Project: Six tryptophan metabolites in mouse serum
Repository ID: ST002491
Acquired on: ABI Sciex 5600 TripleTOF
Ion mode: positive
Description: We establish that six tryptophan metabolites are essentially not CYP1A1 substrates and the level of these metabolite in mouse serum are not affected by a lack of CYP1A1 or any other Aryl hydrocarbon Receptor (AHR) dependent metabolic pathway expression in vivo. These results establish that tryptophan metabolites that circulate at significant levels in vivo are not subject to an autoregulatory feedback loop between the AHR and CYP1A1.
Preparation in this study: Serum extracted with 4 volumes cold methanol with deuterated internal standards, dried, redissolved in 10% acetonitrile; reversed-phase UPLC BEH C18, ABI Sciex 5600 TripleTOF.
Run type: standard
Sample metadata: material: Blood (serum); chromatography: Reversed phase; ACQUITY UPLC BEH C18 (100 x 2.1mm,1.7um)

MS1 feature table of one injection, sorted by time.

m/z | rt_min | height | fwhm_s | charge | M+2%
245.0772 | 9.11 | 9.0e1 | 26 | - | -
187.9591 | 9.11 | 8.3e1 | 31 | - | -
153.0528 | 9.11 | 8.0e1 | 43 | - | -
222.1467 | 9.15 | 1.5e2 | 14 | - | -
327.1455 | 9.15 | 7.8e1 | 26 | - | -
348.8854 | 9.23 | 1.3e2 | 21 | - | -
330.1982 | 9.23 | 8.4e1 | 48 | - | -
213.0752 | 9.23 | 7.3e1 | 33 | - | -
337.2227 | 9.27 | 1.8e2 | 17 | - | -
305.1584 | 9.27 | 1.5e2 | 33 | - | -
123.0989 | 9.27 | 1.4e2 | 24 | - | -
330.1573 | 9.27 | 1.4e2 | 26 | - | -
163.0780 | 9.27 | 1.4e2 | 24 | - | -
286.1349 | 9.27 | 1.3e2 | 21 | - | -
155.1062 | 9.27 | 9.6e1 | 31 | - | -
113.0605 | 9.27 | 7.2e1 | 24 | - | -
294.8609 | 9.27 | 6.8e1 | 12 | - | -
253.1083 | 9.27 | 6.3e1 | 14 | - | -
269.1365 | 9.31 | 3.9e2 | 14 | - | -
475.2880 | 9.31 | 2.9e2 | 33 | - | -
241.8840 | 9.31 | 2.7e2 | 107 | - | -
307.1877 | 9.31 | 2.5e2 | 14 | - | -
128.9687 | 9.31 | 2.4e2 | 17 | - | -
350.0666 | 9.31 | 2.3e2 | 24 | - | -
309.1670 | 9.31 | 2.2e2 | 19 | - | -
307.1497 | 9.31 | 2.2e2 | 17 | - | -
251.1268 | 9.31 | 1.8e2 | 29 | - | -
187.9251 | 9.31 | 1.6e2 | 26 | - | -
87.9237 | 9.31 | 1.5e2 | 43 | - | -
252.1584 | 9.31 | 1.5e2 | 12 | - | -
251.1624 | 9.31 | 1.5e2 | 57 | - | -
337.1636 | 9.31 | 1.3e2 | 19 | - | -
323.1467 | 9.31 | 1.2e2 | 50 | - | -
123.0806 | 9.31 | 9.6e1 | 24 | - | -
356.2785 | 9.31 | 9.4e1 | 48 | - | -
360.2048 | 9.35 | 1.2e2 | 17 | - | -
525.3647 | 9.35 | 1.2e2 | 14 | - | -
398.7595 | 9.35 | 1.1e2 | 21 | - | -
237.1091 | 9.35 | 9.8e1 | 17 | - | -
129.0521 | 9.35 | 8.4e1 | 38 | - | -
